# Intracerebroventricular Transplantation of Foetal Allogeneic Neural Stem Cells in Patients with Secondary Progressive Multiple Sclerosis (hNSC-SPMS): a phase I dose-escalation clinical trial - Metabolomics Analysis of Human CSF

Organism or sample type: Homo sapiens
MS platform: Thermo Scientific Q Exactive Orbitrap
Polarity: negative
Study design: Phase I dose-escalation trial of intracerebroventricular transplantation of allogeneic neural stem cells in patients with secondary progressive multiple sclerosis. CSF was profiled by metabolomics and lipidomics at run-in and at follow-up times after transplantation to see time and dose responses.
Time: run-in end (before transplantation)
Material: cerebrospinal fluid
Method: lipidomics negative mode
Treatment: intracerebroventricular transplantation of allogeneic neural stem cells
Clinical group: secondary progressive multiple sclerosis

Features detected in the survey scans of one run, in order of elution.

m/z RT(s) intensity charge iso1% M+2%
305.216 115 1.6e4 - - -
746.138 115 1.3e4 - - -
333.228 115 1.3e4 - - -
179.070 115 1.2e4 - - -
208.097 115 1.0e4 - - -
235.109 115 1.0e4 - - -
211.170 115 9.4e3 - - -
320.198 115 9.4e3 - - -
270.252 115 8.9e3 - - -
434.030 115 8.9e3 - - -
179.101 115 8.3e3 - - -
312.498 115 2.6e4 - - -
427.033 115 1.1e4 - - -
206.118 115 8.7e3 - - -
364.286 116 1.3e4 - - -
306.182 116 1.2e4 - - -
214.189 116 1.1e4 - - -
254.151 116 8.8e3 - - -
489.249 116 1.6e4 - - -
231.143 116 1.2e4 - - -
295.228 116 1.1e4 - - -
226.108 116 1.0e4 - - -
169.061 116 9.8e3 - - -
208.950 116 9.1e3 - - -
168.077 116 8.9e3 - - -
237.993 116 1.3e4 - - -
282.183 116 9.6e3 - - -
378.984 116 9.4e3 - - -
337.206 117 1.8e4 - - -
391.020 118 2.9e4 - - -
216.124 118 1.9e4 - - -
259.121 118 1.1e4 - - -
143.081 118 1.0e4 - - -
135.047 118 5.1e4 - - -
409.236 118 2.2e4 - - -
191.118 118 1.2e4 - - -
243.135 118 1.2e4 - - -
307.192 119 1.0e5 1 18 -
309.174 119 8.0e4 - - -
499.090 119 2.7e4 - - -
192.077 119 1.5e4 - - -
174.954 119 1.3e4 - - -
469.088 119 9.9e4 1 48 -
247.044 119 8.9e4 - - -
152.967 119 7.1e4 - - -
210.070 119 6.1e4 - - -
247.031 119 6.0e4 - - -
169.034 119 4.7e4 - - -
209.030 119 3.6e4 - - -
152.071 119 3.3e4 - - -
151.987 119 2.7e4 - - -
267.172 119 2.4e4 - - -
504.036 119 2.4e4 - - -
345.068 119 2.4e4 - - -
136.972 119 2.3e4 - - -
281.980 119 2.2e4 - - -
284.170 119 2.1e4 - - -
153.002 119 1.9e4 - - -
195.014 119 1.8e4 - - -
171.019 119 1.6e4 - - -
142.086 119 1.3e4 - - -
167.082 120 6.2e4 - - -
387.097 120 5.6e4 - - -
239.023 120 3.5e4 - - -
280.982 120 3.4e4 - - -
168.019 120 2.6e4 - - -
213.025 120 2.0e4 - - -
182.118 120 1.2e4 - - -
237.161 120 1.1e4 - - -
304.965 120 9.8e4 - - -
164.818 120 9.4e4 - - -
509.010 120 9.1e4 1 51 -
509.064 120 7.4e4 - - -
279.164 120 7.3e4 1 31 -
240.064 120 7.3e4 - - -
419.051 120 6.8e4 - - -
507.139 120 5.7e4 - - -
225.062 120 5.6e4 - - -
581.049 120 5.5e4 - - -
595.101 120 5.3e4 - - -
297.581 120 5.2e4 - - -
457.064 120 4.9e4 - - -
232.924 120 4.1e4 - - -
228.966 120 3.8e4 - - -
437.025 120 3.7e4 - - -
302.023 120 3.7e4 - - -
137.026 120 3.2e4 - - -
579.071 120 3.0e4 - - -
133.985 120 2.8e4 - - -
506.015 120 2.7e4 - - -
453.091 120 2.6e4 - - -
179.019 120 2.6e4 - - -
361.081 120 2.5e4 - - -
465.093 120 2.4e4 - - -
191.093 120 2.0e4 - - -
595.122 120 1.9e4 - - -
432.124 120 1.9e4 - - -
478.253 120 1.7e4 - - -
274.157 120 1.4e4 - - -
317.072 121 1.2e5 - - -
319.033 121 1.0e5 - - -
226.987 121 9.7e4 - - -
244.997 121 6.5e4 - - -
471.066 121 6.4e4 - - -
226.144 121 4.9e4 - - -
154.946 121 4.9e4 - - -
208.975 121 4.8e4 - - -
164.821 121 4.7e4 - - -
286.166 121 4.7e4 - - -
479.108 121 4.5e4 - - -
745.137 121 4.4e4 - - -
463.096 121 4.1e4 - - -
493.124 121 4.0e4 - - -
397.066 121 3.8e4 - - -
447.082 121 3.7e4 - - -
473.109 121 3.6e4 - - -
505.018 121 3.5e4 - - -
472.067 121 3.4e4 - - -
434.012 121 3.2e4 - - -
488.108 121 3.2e4 - - -
287.045 121 3.0e4 - - -
389.290 121 2.8e4 - - -
282.987 121 2.7e4 - - -
232.109 121 2.6e4 - - -
597.100 121 2.1e4 - - -
266.963 121 2.0e4 - - -
448.080 121 1.9e4 - - -
301.032 121 1.9e4 - - -
192.102 121 1.8e4 - - -
466.112 121 1.6e4 - - -
257.240 121 1.6e4 - - -
178.502 121 1.6e4 - - -
278.151 121 1.4e4 - - -
156.102 121 1.4e4 - - -
159.945 121 9.7e4 - - -
301.041 121 8.8e4 - - -
316.058 121 7.3e4 - - -
179.904 121 6.7e4 - - -
173.024 121 6.4e4 - - -
446.085 121 6.2e4 - - -
221.154 121 3.6e4 - - -
349.055 121 3.6e4 - - -
171.113 121 3.0e4 - - -
430.017 121 2.5e4 - - -
152.082 121 2.4e4 - - -
158.858 121 2.0e4 - - -
430.048 121 1.9e4 - - -
377.986 121 1.6e4 - - -
156.066 121 1.5e4 - - -
367.213 122 4.7e4 - - -
429.019 122 1.8e4 - - -
264.983 122 1.6e4 - - -
353.201 122 3.0e4 - - -
237.124 122 2.3e4 - - -
242.140 122 2.1e4 - - -
377.021 122 2.0e4 - - -
210.113 122 1.9e4 - - -
508.122 122 1.4e4 - - -
165.261 123 6.1e4 - - -
313.656 123 5.2e4 - - -
312.499 123 4.5e4 - - -
223.375 123 3.8e4 - - -
296.511 123 3.1e4 - - -
231.135 123 2.1e4 - - -
253.156 123 2.0e4 - - -
199.108 123 1.4e4 - - -
291.200 123 6.3e4 1 28 -
389.875 123 4.6e4 - - -
407.266 123 1.2e4 - - -
196.097 124 2.0e4 - - -
239.201 124 1.6e4 - - -
375.181 124 1.4e4 - - -
281.016 124 1.9e4 - - -
397.226 124 1.9e4 - - -
701.333 124 1.7e4 - - -
215.093 124 1.5e4 - - -
219.007 124 1.3e4 - - -
185.092 124 2.0e4 - - -
247.170 124 1.7e4 - - -
321.210 124 1.4e4 - - -
192.077 124 1.1e4 - - -
374.993 125 1.3e4 - - -
426.072 125 1.1e4 - - -
280.982 125 9.6e3 - - -
329.073 125 2.8e4 - - -
241.156 125 2.3e4 - - -
361.081 125 1.5e4 - - -
203.093 125 1.4e4 - - -
263.152 125 1.2e4 - - -
295.228 125 1.1e4 - - -
241.119 125 1.1e4 - - -
388.098 125 9.9e3 - - -
388.282 126 2.9e4 - - -
222.683 126 2.4e4 - - -
510.010 126 1.9e4 - - -
255.172 126 1.8e4 - - -
315.022 126 3.0e4 - - -
417.192 126 1.3e4 - - -
226.119 126 1.3e4 - - -
243.125 126 1.2e4 - - -
377.021 126 1.2e4 - - -
302.006 126 1.1e4 - - -
554.347 127 6.0e4 1 34 -
264.172 127 1.5e4 - - -
206.129 127 9.9e3 - - -
323.190 127 2.5e4 - - -
301.167 127 1.6e4 - - -
148.076 127 7.3e4 - - -
473.283 127 3.5e4 - - -
178.087 127 1.6e4 - - -
264.135 127 1.4e4 - - -
269.013 127 1.3e4 - - -
195.077 127 1.3e4 - - -
174.954 127 1.3e4 - - -
227.029 127 9.6e3 - - -
259.119 128 2.8e4 - - -
165.102 128 2.1e4 - - -
126.904 128 1.6e4 - - -
217.109 128 1.6e4 - - -
240.161 128 1.3e4 - - -
231.090 128 8.9e3 - - -
407.265 128 1.5e4 - - -
214.189 128 1.4e4 - - -
177.967 128 1.4e4 - - -
293.180 129 8.9e4 1 29 -
327.094 129 2.5e4 - - -
142.086 129 1.3e4 - - -
230.140 129 9.0e4 1 15 -
600.110 129 4.2e4 - - -
201.061 129 2.6e4 - - -
573.091 129 2.2e4 - - -
169.086 129 1.5e4 - - -
281.151 129 1.4e4 - - -
761.391 129 1.3e4 - - -
261.145 129 1.3e4 - - -
485.020 129 1.2e4 - - -
198.077 129 1.1e4 - - -
364.286 130 1.4e4 - - -
504.035 130 1.4e4 - - -
436.206 130 3.8e4 - - -
580.362 130 3.5e4 - - -
390.312 130 1.3e4 - - -
635.037 131 5.7e4 - - -
662.056 131 4.9e4 - - -
202.029 131 4.7e4 - - -
229.109 131 1.5e4 - - -
333.228 131 1.3e4 - - -
156.980 131 1.1e4 - - -
331.053 131 9.9e4 - - -
439.069 131 6.2e4 - - -
327.233 131 4.4e4 - - -
441.066 131 3.5e4 - - -
637.035 131 3.5e4 - - -
225.186 131 1.9e4 - - -
664.054 131 1.8e4 - - -
221.129 132 5.7e4 - - -
409.236 132 1.8e4 - - -
189.103 132 1.5e4 - - -
387.061 133 9.4e4 - - -
184.097 133 4.4e4 - - -
311.063 133 2.8e4 - - -
164.821 133 9.9e4 - - -
223.676 133 9.9e4 - - -
463.095 133 8.9e4 - - -
223.119 133 8.2e4 - - -
206.996 133 7.5e4 - - -
224.671 133 7.2e4 - - -
379.001 133 5.0e4 - - -
389.270 133 3.7e4 - - -
305.216 133 3.2e4 - - -
279.172 133 2.9e4 - - -
261.042 134 9.8e4 - - -
148.821 134 8.5e4 - - -
388.284 134 7.6e4 - - -
355.999 134 6.6e4 - - -
355.001 134 6.4e4 - - -
224.676 134 6.0e4 - - -
501.070 134 5.8e4 - - -
526.091 134 5.3e4 - - -
527.020 134 5.1e4 - - -
213.025 134 4.7e4 - - -
235.145 134 4.3e4 - - -
229.965 134 3.7e4 - - -
243.036 134 3.7e4 - - -
356.997 134 3.2e4 - - -
148.818 135 1.2e5 - - -
317.072 135 6.9e4 - - -
321.063 135 6.5e4 - - -
305.198 135 5.8e4 - - -
242.038 135 5.5e4 - - -
500.073 135 4.1e4 - - -
250.145 135 3.5e4 - - -
180.102 135 3.5e4 - - -
224.129 135 3.1e4 - - -
157.061 135 1.7e4 - - -
432.033 135 1.2e5 - - -
595.101 135 1.1e5 1 42 -
213.185 135 1.1e5 - - -
345.033 135 4.7e4 - - -
375.096 135 3.4e4 - - -
235.979 135 3.3e4 - - -
511.007 135 3.1e4 - - -
464.096 135 4.2e4 - - -
473.109 135 4.0e4 - - -
192.981 135 3.2e4 - - -
164.980 135 2.7e4 - - -
418.959 135 2.4e4 - - -
299.259 136 6.8e4 - - -
302.023 136 4.1e4 - - -
241.181 136 2.9e4 - - -
279.233 136 5.0e4 - - -
374.100 136 3.5e4 - - -
284.162 136 3.1e4 - - -
214.144 136 3.1e4 - - -
237.044 136 2.7e4 - - -
473.218 136 2.2e4 - - -
132.055 136 2.1e4 - - -
216.123 136 1.9e4 - - -
391.020 137 6.6e4 - - -
291.200 137 2.6e4 - - -
297.244 137 1.1e5 - - -
157.086 137 4.0e4 - - -
234.125 137 3.5e4 - - -
255.135 137 2.9e4 - - -
448.120 137 2.6e4 - - -
493.070 138 7.6e4 - - -
432.305 138 5.6e4 - - -
409.236 138 3.1e4 - - -
253.156 138 2.5e4 - - -
143.070 138 2.5e4 - - -
144.065 138 1.8e4 - - -
194.093 138 1.5e4 - - -
140.071 138 9.3e4 - - -
164.821 138 7.9e4 - - -
179.056 138 4.2e4 - - -
266.151 138 1.9e4 - - -
135.055 138 1.8e4 - - -
156.102 138 1.6e4 - - -
207.087 138 7.1e4 - - -
280.982 138 5.3e4 - - -
613.076 138 4.2e4 - - -
168.019 138 3.7e4 - - -
126.904 138 2.6e4 - - -
301.144 138 2.5e4 - - -
423.074 139 1.2e5 1 27 -
152.967 139 1.1e5 - - -
225.061 139 1.0e5 - - -
193.035 139 9.3e4 - - -
247.031 139 9.3e4 - - -
179.019 139 7.1e4 - - -
169.034 139 7.0e4 - - -
147.029 139 6.9e4 - - -
135.047 139 5.1e4 - - -
133.985 139 4.9e4 - - -
433.102 139 4.8e4 - - -
153.002 139 4.6e4 - - -
281.980 139 4.3e4 - - -
188.129 139 3.7e4 - - -
228.124 139 3.2e4 - - -
494.071 139 2.6e4 - - -
152.985 139 2.4e4 - - -
136.972 139 2.0e4 - - -
377.039 139 5.6e4 - - -
211.046 139 5.6e4 - - -
283.995 139 5.6e4 - - -
195.014 139 4.1e4 - - -
151.987 139 4.1e4 - - -
303.002 139 3.7e4 - - -
239.140 139 3.1e4 - - -
284.974 140 3.4e4 - - -
582.050 141 1.0e5 1 52 -
507.139 141 6.3e4 - - -
505.018 141 5.6e4 - - -
287.045 141 5.5e4 - - -
250.156 141 3.8e4 - - -
455.071 141 3.3e4 - - -
347.011 141 1.2e5 - - -
457.064 141 1.1e5 - - -
471.066 141 9.3e4 - - -
359.047 141 9.1e4 - - -
493.124 141 8.2e4 - - -
821.116 141 8.1e4 - - -
274.972 141 7.7e4 - - -
305.964 141 7.5e4 - - -
306.961 141 7.2e4 - - -
479.108 141 7.1e4 - - -
508.031 141 6.7e4 - - -
525.079 141 6.4e4 - - -
731.067 141 5.7e4 - - -
488.109 141 5.4e4 - - -
453.092 141 5.4e4 - - -
659.027 141 5.3e4 - - -
732.066 141 5.1e4 - - -
539.094 141 5.0e4 - - -
655.069 141 5.0e4 - - -
473.109 141 4.8e4 - - -
465.093 141 3.9e4 - - -
192.114 141 3.6e4 - - -
431.088 141 3.4e4 - - -
199.133 141 3.4e4 - - -
